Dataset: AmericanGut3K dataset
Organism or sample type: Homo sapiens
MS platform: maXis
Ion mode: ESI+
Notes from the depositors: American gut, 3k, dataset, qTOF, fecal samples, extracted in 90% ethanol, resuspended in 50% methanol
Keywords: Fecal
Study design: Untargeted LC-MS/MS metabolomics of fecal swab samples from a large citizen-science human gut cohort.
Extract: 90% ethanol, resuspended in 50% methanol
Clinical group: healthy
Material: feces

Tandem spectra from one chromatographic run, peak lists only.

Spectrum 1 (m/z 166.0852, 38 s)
84.957 (12); 120.079 (100); 121.084 (7); 125.986 (6); 166.085 (13)

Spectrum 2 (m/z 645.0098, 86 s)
282.919 (39); 298.825 (39); 346.919 (34); 410.713 (34); 415.241 (34); 416.824 (36); 417.750 (26); 433.134 (31); 530.872 (31); 590.892 (33); 622.040 (39); 641.496 (36); 643.077 (70); 645.001 (100)

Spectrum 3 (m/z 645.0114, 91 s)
216.917 (68); 361.804 (68); 371.760 (100); 388.875 (49); 391.975 (59); 392.969 (81); 446.038 (76); 446.350 (54); 452.723 (70); 474.778 (49); 582.003 (68); 602.027 (65); 603.043 (62); 643.264 (86)

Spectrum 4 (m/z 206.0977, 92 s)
115.053 (7); 143.067 (8); 144.079 (38); 146.057 (29); 147.059 (4); 155.057 (6); 170.060 (11); 178.958 (5); 188.070 (100); 189.074 (30); 190.077 (4); 206.099 (10)

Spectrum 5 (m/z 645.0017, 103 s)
215.052 (53); 221.875 (82); 285.858 (56); 292.884 (71); 296.807 (100); 302.304 (62); 379.450 (62); 422.744 (59); 435.050 (47); 484.809 (62); 518.045 (76); 564.710 (50); 597.843 (94); 626.810 (82)

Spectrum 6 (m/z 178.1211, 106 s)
84.956 (8); 91.048 (4); 118.982 (7); 119.048 (24); 130.962 (8); 131.001 (13); 136.927 (7); 160.956 (7); 161.059 (6); 178.122 (100)

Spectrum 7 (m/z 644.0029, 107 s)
254.932 (8); 327.098 (7); 337.194 (7); 408.754 (8); 458.720 (7); 518.001 (11); 585.587 (8); 587.110 (7); 597.866 (8); 603.017 (7); 619.254 (8); 629.800 (9); 640.999 (15); 644.007 (100)

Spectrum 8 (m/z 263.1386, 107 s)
177.128 (5); 190.101 (8); 193.070 (9); 206.154 (6); 261.099 (14); 261.130 (100); 261.186 (5); 263.135 (36)

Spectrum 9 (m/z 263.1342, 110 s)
99.058 (4); 105.041 (4); 261.129 (100); 263.134 (27)

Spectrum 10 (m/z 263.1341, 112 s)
150.926 (11); 159.975 (5); 195.018 (6); 220.881 (6); 245.881 (4); 250.144 (6); 261.016 (6); 261.054 (5); 261.129 (100); 263.131 (33)

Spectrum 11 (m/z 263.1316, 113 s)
139.006 (4); 201.981 (5); 258.023 (6); 261.129 (100); 263.134 (48)

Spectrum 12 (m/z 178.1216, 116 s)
91.052 (9); 118.089 (4); 119.033 (5); 119.049 (12); 132.005 (3); 136.928 (5); 151.007 (4); 154.937 (5); 155.970 (3); 159.940 (3); 178.120 (100)

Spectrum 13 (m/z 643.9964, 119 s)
284.035 (64); 316.369 (53); 339.024 (39); 393.977 (39); 399.403 (42); 424.337 (41); 428.367 (64); 520.693 (44); 526.539 (47); 539.997 (54); 560.750 (46); 592.228 (41); 602.023 (83); 641.011 (100)

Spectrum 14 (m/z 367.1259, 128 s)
164.986 (9); 189.041 (11); 207.052 (15); 224.937 (12); 233.107 (10); 237.117 (8); 251.083 (14); 277.094 (13); 295.111 (10); 298.902 (13); 321.123 (100); 325.028 (15); 341.970 (11); 364.881 (14)

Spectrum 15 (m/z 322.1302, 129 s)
90.947 (6); 147.121 (6); 189.952 (6); 222.915 (5); 232.052 (6); 233.073 (7); 237.056 (6); 262.131 (7); 266.978 (7); 272.863 (6); 303.133 (7); 316.842 (6); 320.137 (100); 322.134 (19)

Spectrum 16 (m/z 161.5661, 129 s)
84.959 (9); 100.988 (27); 113.033 (11); 115.053 (13); 117.038 (15); 118.999 (10); 126.049 (23); 128.950 (12); 139.047 (100); 144.163 (16); 144.997 (10); 145.019 (11); 148.057 (24); 155.974 (11)

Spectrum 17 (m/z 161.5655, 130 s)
97.000 (6); 101.089 (4); 101.992 (7); 116.973 (11); 126.042 (33); 138.040 (8); 138.951 (5); 139.050 (100); 139.129 (7); 139.977 (8); 140.051 (10); 145.031 (9); 148.051 (12)

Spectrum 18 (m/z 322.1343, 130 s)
262.130 (11); 263.134 (5); 307.156 (4); 319.137 (4); 320.138 (100); 322.136 (18)

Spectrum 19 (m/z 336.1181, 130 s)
100.008 (47); 133.010 (55); 142.060 (45); 154.972 (52); 163.023 (39); 171.009 (44); 233.066 (100); 251.077 (56); 256.078 (59); 262.966 (53); 263.057 (50); 277.101 (61); 288.982 (50); 329.118 (61)

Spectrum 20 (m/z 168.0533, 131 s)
82.016 (2); 84.957 (12); 102.967 (2); 126.044 (5); 126.971 (2); 133.032 (2); 139.051 (16); 145.015 (3); 146.042 (2); 148.057 (4); 150.060 (2); 155.046 (2); 162.008 (2); 168.054 (100)

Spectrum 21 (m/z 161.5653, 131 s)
97.989 (9); 98.956 (8); 117.038 (9); 126.042 (49); 139.050 (100); 143.052 (9); 145.017 (10); 147.025 (11); 148.058 (43); 156.827 (6)

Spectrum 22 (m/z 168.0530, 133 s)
84.959 (24); 113.039 (9); 115.007 (4); 117.037 (17); 124.128 (5); 125.987 (13); 126.040 (13); 132.967 (5); 133.015 (4); 139.050 (8); 148.058 (12); 153.001 (5); 160.062 (6); 168.054 (100)

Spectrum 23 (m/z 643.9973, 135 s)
350.106 (91); 355.384 (71); 374.950 (60); 386.814 (53); 387.796 (49); 526.279 (49); 528.950 (58); 553.176 (60); 558.931 (47); 570.799 (76); 610.334 (60); 632.922 (49); 637.219 (53); 640.991 (100)

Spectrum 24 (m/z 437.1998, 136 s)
100.948 (8); 121.101 (8); 305.155 (7); 343.303 (7); 358.424 (7); 366.820 (7); 373.175 (7); 386.114 (9); 391.767 (6); 393.227 (6); 395.423 (7); 418.125 (11); 427.408 (8); 437.201 (100)

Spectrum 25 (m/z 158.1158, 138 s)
78.997 (4); 97.101 (8); 102.093 (6); 106.989 (17); 112.107 (3); 116.977 (13); 117.008 (3); 117.944 (3); 125.000 (6); 133.976 (5); 135.940 (4); 146.957 (5); 153.952 (3); 158.115 (100)

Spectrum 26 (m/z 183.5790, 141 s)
97.966 (39); 100.988 (10); 108.031 (12); 139.048 (8); 141.961 (18); 145.027 (10); 148.054 (23); 149.035 (10); 159.973 (19); 161.064 (100); 162.069 (15); 163.029 (22); 174.975 (14); 181.036 (10)

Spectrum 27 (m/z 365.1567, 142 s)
305.156 (9); 363.161 (100); 365.156 (20)

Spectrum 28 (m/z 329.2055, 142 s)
89.058 (94); 90.062 (7); 133.085 (100); 134.088 (9); 177.111 (45); 221.138 (9); 239.147 (5); 283.172 (5); 327.201 (92); 329.204 (4)

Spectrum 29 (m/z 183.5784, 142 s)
97.968 (46); 100.989 (30); 113.962 (19); 115.980 (13); 117.036 (17); 139.053 (56); 141.955 (80); 145.017 (37); 159.970 (38); 160.052 (14); 161.063 (100); 163.023 (36); 177.978 (15); 179.135 (18)

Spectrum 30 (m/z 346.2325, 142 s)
89.058 (41); 133.084 (45); 134.087 (5); 177.111 (18); 327.200 (100); 328.204 (33); 329.205 (6); 344.226 (7)
